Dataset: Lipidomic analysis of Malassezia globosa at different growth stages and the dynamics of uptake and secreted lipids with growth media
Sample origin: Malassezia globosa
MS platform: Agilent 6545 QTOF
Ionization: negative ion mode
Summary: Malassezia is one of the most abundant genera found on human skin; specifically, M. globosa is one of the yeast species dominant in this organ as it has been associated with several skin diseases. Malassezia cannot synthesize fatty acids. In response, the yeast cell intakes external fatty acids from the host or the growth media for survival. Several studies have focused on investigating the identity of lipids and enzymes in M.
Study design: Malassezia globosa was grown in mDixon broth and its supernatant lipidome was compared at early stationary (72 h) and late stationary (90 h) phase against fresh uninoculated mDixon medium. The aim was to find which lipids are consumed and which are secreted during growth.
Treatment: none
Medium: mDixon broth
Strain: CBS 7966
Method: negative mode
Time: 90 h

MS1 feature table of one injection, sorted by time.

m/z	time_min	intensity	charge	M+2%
289.109	24.41	1.6e3	-	-
292.056	24.41	1.4e3	-	-
288.113	24.41	1.3e3	-	-
156.014	24.41	1.3e3	-	-
374.111	24.41	1.2e3	-	-
607.460	24.42	1.9e3	1	-
404.102	24.42	1.5e3	-	-
216.055	24.42	1.5e3	-	-
190.004	24.42	1.4e3	-	-
177.002	24.42	1.2e3	-	-
201.022	24.42	8.6e2	-	-
189.022	24.42	8.4e2	-	-
173.061	24.42	1.9e3	-	-
1751.411	24.42	1.9e3	-	-
276.057	24.42	1.9e3	-	-
112.007	24.42	1.7e3	-	-
304.107	24.42	1.3e3	-	-
375.107	24.42	1.2e3	-	-
1120.960	24.42	1.1e3	-	-
249.058	24.42	1.0e3	-	-
391.104	24.42	1.0e3	-	-
557.350	24.42	8.6e2	-	-
764.602	24.43	1.7e3	-	-
172.064	24.43	1.3e3	-	-
714.626	24.43	1.0e3	-	-
357.014	24.43	9.0e2	-	-
1677.393	24.43	1.6e3	-	-
263.058	24.43	1.0e3	-	-
390.107	24.43	9.6e2	-	-
294.181	24.44	1.2e3	-	-
449.295	24.44	9.0e2	-	-
312.174	24.44	8.5e2	-	-
1529.354	24.45	1.2e3	-	-
709.648	24.45	1.1e3	1	-
431.034	24.45	9.2e2	-	-
261.005	24.46	1.7e3	-	-
475.315	24.46	1.1e3	-	-
315.077	24.46	1.4e3	-	-
493.341	24.46	9.3e2	-	-
225.026	24.47	1.8e3	-	-
369.302	24.47	1.0e3	-	-
1601.374	24.47	9.8e2	-	-
462.333	24.47	8.7e2	-	-
1527.354	24.47	8.8e2	-	-
260.008	24.47	8.8e2	-	-
414.327	24.48	9.8e2	-	-
299.260	24.48	8.9e2	-	-
419.321	24.48	8.7e2	-	-
1531.353	24.48	8.6e2	-	-
414.311	24.48	1.7e3	-	-
1749.412	24.48	9.9e2	-	-
185.010	24.48	8.4e2	-	-
223.044	24.49	1.1e3	-	-
685.545	24.49	1.1e3	-	-
1528.355	24.49	1.0e3	-	-
769.620	24.49	8.7e2	-	-
447.315	24.50	1.8e3	-	-
1752.411	24.50	1.8e3	-	-
412.312	24.50	1.7e3	-	-
174.007	24.50	1.3e3	-	-
1530.353	24.50	1.2e3	-	-
1754.410	24.50	1.1e3	-	-
221.155	24.50	1.0e3	-	-
488.367	24.50	1.1e3	-	-
501.309	24.50	9.1e2	-	-
503.321	24.51	1.2e3	-	-
1604.372	24.51	1.2e3	1	-
172.830	24.51	8.8e2	-	-
421.228	24.52	9.1e2	-	-
559.314	24.52	8.9e2	-	-
531.319	24.52	1.2e3	-	-
701.586	24.52	1.0e3	-	-
756.627	24.52	1.0e3	1	-
425.259	24.52	8.9e2	-	-
543.300	24.52	8.5e2	-	-
1750.411	24.53	1.6e3	-	-
428.307	24.53	9.5e2	-	-
593.131	24.53	9.0e2	-	-
473.369	24.53	8.5e2	-	-
444.323	24.53	1.3e3	-	-
755.625	24.53	9.4e2	-	-
186.956	24.53	8.9e2	-	-
1603.375	24.54	1.3e3	-	-
284.269	24.54	8.8e2	-	-
713.622	24.55	1.5e3	-	-
543.315	24.55	8.9e2	-	-
551.255	24.55	1.1e3	-	-
317.107	24.56	1.9e3	-	-
166.041	24.56	1.7e3	-	-
157.012	24.56	1.6e3	-	-
288.112	24.56	1.2e3	-	-
373.113	24.56	8.8e2	-	-
313.218	24.56	1.7e3	-	-
146.012	24.56	1.4e3	-	-
129.054	24.56	1.1e3	-	-
383.318	24.56	9.8e2	-	-
271.988	24.56	9.7e2	-	-
307.046	24.56	8.9e2	-	-
374.111	24.57	1.6e3	-	-
289.109	24.57	1.5e3	-	-
1027.868	24.57	1.3e3	-	-
304.107	24.57	1.2e3	-	-
308.043	24.57	8.8e2	-	-
201.056	24.57	1.9e3	-	-
276.057	24.57	1.6e3	-	-
274.060	24.57	1.6e3	-	-
303.055	24.57	1.6e3	-	-
1177.785	24.57	1.2e3	-	-
305.103	24.58	1.6e3	-	-
216.055	24.58	1.1e3	-	-
189.022	24.58	1.1e3	-	-
375.108	24.58	9.9e2	-	-
390.106	24.58	9.8e2	-	-
299.203	24.58	8.8e2	-	-
132.014	24.58	1.4e3	-	-
953.664	24.59	1.2e3	-	-
247.061	24.59	1.1e3	-	-
146.992	24.59	1.1e3	-	-
731.623	24.59	9.7e2	-	-
165.001	24.60	1.9e3	-	-
403.106	24.60	9.1e2	-	-
235.025	24.60	8.8e2	-	-
373.065	24.60	1.5e3	-	-
248.961	24.60	1.4e3	-	-
261.004	24.60	1.1e3	-	-
1753.410	24.61	1.5e3	-	-
954.663	24.61	1.1e3	-	-
443.319	24.61	1.1e3	-	-
445.087	24.61	9.9e2	-	-
255.234	24.61	9.0e2	-	-
458.303	24.61	1.6e3	-	-
309.174	24.61	1.4e3	-	-
136.863	24.61	1.2e3	-	-
516.323	24.61	9.9e2	-	-
413.309	24.62	1.6e3	-	-
129.002	24.62	1.4e3	-	-
1954.983	24.62	9.2e2	-	-
1680.390	24.62	8.5e2	1	-
242.177	24.62	1.9e3	-	-
431.301	24.62	1.2e3	-	-
412.311	24.62	1.0e3	-	-
116.921	24.62	9.5e2	-	-
143.901	24.63	1.9e3	-	-
503.322	24.63	9.6e2	-	-
221.156	24.63	8.7e2	-	-
1123.973	24.63	8.5e2	-	-
454.292	24.63	1.7e3	-	-
1679.391	24.63	1.2e3	-	-
163.003	24.63	1.0e3	-	-
472.335	24.63	8.9e2	-	-
567.382	24.64	1.5e3	-	-
114.005	24.64	1.5e3	-	-
510.320	24.64	1.3e3	-	-
299.260	24.64	8.8e2	-	-
461.312	24.65	1.9e3	1	-
446.320	24.65	1.9e3	-	-
485.317	24.65	1.4e3	-	-
514.325	24.65	9.2e2	-	-
487.364	24.65	1.7e3	-	-
429.303	24.65	1.5e3	-	-
517.321	24.65	1.0e3	-	-
528.452	24.66	1.0e3	-	-
373.046	24.66	9.6e2	-	-
239.076	24.66	9.3e2	-	-
1121.972	24.66	1.9e3	1	-
381.233	24.66	1.7e3	-	-
1754.408	24.66	1.0e3	-	-
495.301	24.66	8.9e2	-	-
104.001	24.67	1.4e3	-	-
203.017	24.67	1.4e3	-	-
202.019	24.67	1.4e3	-	-
190.004	24.68	1.7e3	-	-
404.103	24.68	1.4e3	-	-
403.106	24.68	8.6e2	-	-
304.107	24.68	1.5e3	-	-
172.064	24.68	1.5e3	-	-
132.996	24.68	9.4e2	-	-
164.004	24.68	9.0e2	-	-
157.014	24.69	1.4e3	-	-
275.057	24.70	1.9e3	-	-
289.109	24.70	1.9e3	-	-
216.054	24.70	1.3e3	-	-
405.099	24.70	9.5e2	-	-
223.044	24.70	9.0e2	-	-
725.644	24.72	1.6e3	-	-
206.056	24.72	1.1e3	-	-
167.038	24.72	1.1e3	-	-
312.173	24.72	8.9e2	-	-
340.205	24.72	8.4e2	-	-
501.361	24.73	1.5e3	-	-
1824.435	24.73	1.1e3	-	-
1676.401	24.73	1.1e3	-	-
915.599	24.74	9.4e2	-	-
461.326	24.74	8.6e2	-	-
218.928	24.75	1.2e3	-	-
299.026	24.75	1.0e3	-	-
353.202	24.75	1.0e3	-	-
163.062	24.75	9.6e2	-	-
1647.998	24.75	9.3e2	-	-
129.021	24.76	1.5e3	-	-
414.309	24.76	1.1e3	-	-
735.583	24.76	9.1e2	-	-
477.237	24.76	9.8e2	-	-
1036.993	24.76	9.3e2	-	-
168.836	24.76	9.1e2	-	-
393.172	24.77	1.0e3	-	-
146.992	24.77	9.5e2	-	-
175.003	24.78	1.9e3	-	-
206.057	24.78	1.3e3	-	-
403.106	24.79	1.0e3	-	-
102.005	24.80	1.2e3	-	-
236.106	24.80	9.7e2	-	-
158.975	24.80	9.0e2	-	-
218.993	24.80	8.7e2	-	-
223.044	24.81	9.2e2	-	-
701.586	24.81	9.3e2	-	-
415.318	24.82	1.8e3	-	-
461.330	24.82	9.7e2	-	-
461.312	24.82	8.6e2	-	-
118.997	24.83	1.0e3	-	-
460.323	24.83	9.9e2	-	-
501.363	24.83	9.0e2	-	-
1796.579	24.83	1.4e3	1	72
289.109	24.84	1.3e3	-	-
272.984	24.85	1.4e3	-	-
199.062	24.85	8.5e2	-	-
304.107	24.86	1.3e3	-	-
1647.983	24.86	1.1e3	-	-
375.107	24.86	8.8e2	-	-
107.013	24.86	8.7e2	-	-
200.059	24.87	1.7e3	-	-
278.057	24.87	9.0e2	-	-
726.647	24.88	9.9e2	-	-
265.148	24.88	9.8e2	-	-
487.328	24.89	9.6e2	-	-
458.316	24.89	1.4e3	-	-
157.012	24.92	1.3e3	-	-
146.992	24.92	1.3e3	-	-
292.055	24.92	1.7e3	-	-
288.112	24.93	1.1e3	-	-
358.983	24.94	9.4e2	-	-
308.042	24.94	9.0e2	-	-
747.619	24.96	1.2e3	-	-
472.316	24.96	1.2e3	-	-
108.989	24.96	8.7e2	-	-
261.004	24.97	1.1e3	-	-
128.999	24.99	1.9e3	-	-
567.379	25.00	8.7e2	-	-
132.000	25.02	8.9e2	-	-
529.464	25.02	8.6e2	-	-
415.317	25.02	1.3e3	-	-
102.005	25.03	1.3e3	-	-
157.015	25.03	1.2e3	-	-
119.052	25.04	8.5e2	-	-
289.109	25.05	1.4e3	-	-
247.061	25.05	9.5e2	-	-
337.204	25.06	1.3e3	-	-
206.056	25.06	1.5e3	-	-
157.012	25.07	1.1e3	-	-
163.003	25.08	9.9e2	-	-
251.055	25.09	9.8e2	-	-
204.017	25.09	1.6e3	-	-
290.074	25.09	8.7e2	-	-
206.015	25.10	1.1e3	-	-
161.006	25.11	9.3e2	-	-
176.005	25.11	1.0e3	-	-
298.047	25.12	1.1e3	-	-
136.892	25.12	9.5e2	-	-
218.993	25.12	8.7e2	-	-
225.027	25.13	8.4e2	-	-
117.000	25.13	1.5e3	-	-
171.833	25.13	9.2e2	-	-
203.016	25.14	9.0e2	-	-
157.013	25.16	1.4e3	-	-
131.052	25.17	1.0e3	-	-
1526.356	25.18	1.3e3	1	68
415.314	25.18	1.2e3	-	-
217.053	25.19	1.7e3	-	-
232.013	25.19	8.8e2	-	-
175.003	25.20	1.7e3	-	-
102.061	25.20	9.8e2	-	-
161.005	25.21	9.8e2	-	-
129.002	25.24	1.4e3	-	-
265.149	25.25	1.0e3	-	-
132.013	25.26	1.5e3	-	-
173.061	25.29	1.6e3	-	-
218.993	25.29	9.7e2	-	-
261.003	25.29	1.1e3	-	-
393.174	25.29	8.7e2	-	-
203.017	25.30	8.5e2	-	-
251.056	25.32	8.8e2	-	-
172.065	25.34	1.3e3	-	-
161.063	25.34	1.2e3	-	-
307.046	25.34	8.5e2	-	-
102.957	25.36	1.1e3	-	-
136.892	25.36	8.8e2	-	-
189.022	25.36	8.5e2	-	-
190.019	25.37	9.3e2	-	-
319.100	25.38	1.1e3	-	-
216.054	25.39	8.7e2	-	-
119.052	25.40	1.2e3	-	-
132.996	25.40	8.9e2	-	-
117.000	25.40	1.6e3	-	-
454.292	25.42	1.4e3	-	-
415.312	25.42	9.8e2	-	-
1028.872	25.44	9.3e2	-	-
157.015	25.45	1.4e3	-	-
128.002	25.45	1.4e3	-	-
175.003	25.45	1.3e3	-	-
161.005	25.47	8.4e2	-	-
415.305	25.48	1.2e3	-	-
415.311	25.49	8.8e2	-	-
955.971	25.49	1.7e3	-	-
272.985	25.50	1.3e3	-	-
224.029	25.50	1.2e3	-	-
142.924	25.51	8.7e2	-	-
205.068	25.54	8.4e2	-	-
132.014	25.54	1.8e3	-	-
242.176	25.55	9.7e2	-	-
315.077	25.55	9.7e2	-	-
319.101	25.56	1.1e3	-	-
128.998	25.59	1.7e3	-	-
233.009	25.59	1.2e3	-	-
131.052	25.60	9.4e2	-	-
104.001	25.62	1.4e3	-	-
303.055	25.62	1.1e3	-	-
177.002	25.64	1.3e3	-	-
119.052	25.64	1.2e3	-	-
107.013	25.64	9.1e2	-	-
275.058	25.65	1.2e3	-	-
146.012	25.65	8.8e2	-	-
180.973	25.69	1.3e3	-	-
102.005	25.69	9.2e2	-	-
271.987	25.69	8.5e2	-	-
217.052	25.70	1.3e3	-	-
415.314	25.70	1.1e3	-	-
134.894	25.71	1.5e3	-	-
241.057	25.71	9.6e2	-	-
190.004	25.71	8.8e2	-	-
116.928	25.72	1.2e3	-	-
112.006	25.72	1.1e3	-	-
129.020	25.74	1.3e3	-	-
169.833	25.75	1.5e3	-	-
415.308	25.75	1.3e3	-	-
319.100	25.75	8.7e2	-	-
129.002	25.78	1.5e3	-	-
167.836	25.78	1.1e3	-	-
216.055	25.79	8.4e2	-	-
218.993	25.81	1.2e3	-	-
157.015	25.82	1.3e3	-	-
113.005	25.82	9.9e2	-	-
1036.994	25.82	9.8e2	-	-
415.312	25.83	1.4e3	-	-
114.006	25.83	1.4e3	-	-
224.029	25.84	1.4e3	-	-
225.026	25.84	8.7e2	-	-
203.000	25.85	1.2e3	-	-
176.004	25.85	9.9e2	-	-
115.021	25.85	9.5e2	-	-
415.318	25.87	1.1e3	-	-
315.077	25.88	1.0e3	-	-
174.007	25.89	1.1e3	-	-
129.976	25.89	1.0e3	-	-
567.383	25.89	9.2e2	-	-
129.003	25.90	1.0e3	-	-
161.005	25.90	8.7e2	-	-
147.009	25.91	1.3e3	-	-
224.027	25.91	1.1e3	-	-
415.308	25.92	1.6e3	-	-
299.260	25.92	1.0e3	-	-
172.064	25.93	9.3e2	-	-
157.015	25.93	1.2e3	-	-
493.338	25.95	9.1e2	-	-
206.056	25.96	1.1e3	-	-
213.015	25.97	9.8e2	-	-
146.012	25.98	9.4e2	-	-
166.042	25.99	1.4e3	-	-
129.000	26.00	1.4e3	-	-
217.053	26.00	9.5e2	-	-
104.001	26.02	1.6e3	-	-
129.020	26.02	1.2e3	-	-
284.269	26.02	9.3e2	-	-
116.928	26.03	1.3e3	-	-
315.076	26.04	9.8e2	-	-
474.315	26.05	1.8e3	-	-
190.019	26.05	8.4e2	-	-
255.233	26.05	1.0e3	-	-
143.901	26.06	1.0e3	-	-
414.309	26.06	8.4e2	-	-
358.981	26.06	1.3e3	-	-
165.002	26.06	8.5e2	-	-
170.833	26.09	1.1e3	-	-
119.051	26.10	1.0e3	-	-
240.061	26.11	1.6e3	-	-
982.990	26.12	1.2e3	-	-
224.029	26.13	1.3e3	-	-
202.999	26.14	1.1e3	-	-
217.056	26.14	1.1e3	-	-
161.062	26.14	1.1e3	-	-
191.015	26.15	8.4e2	-	-
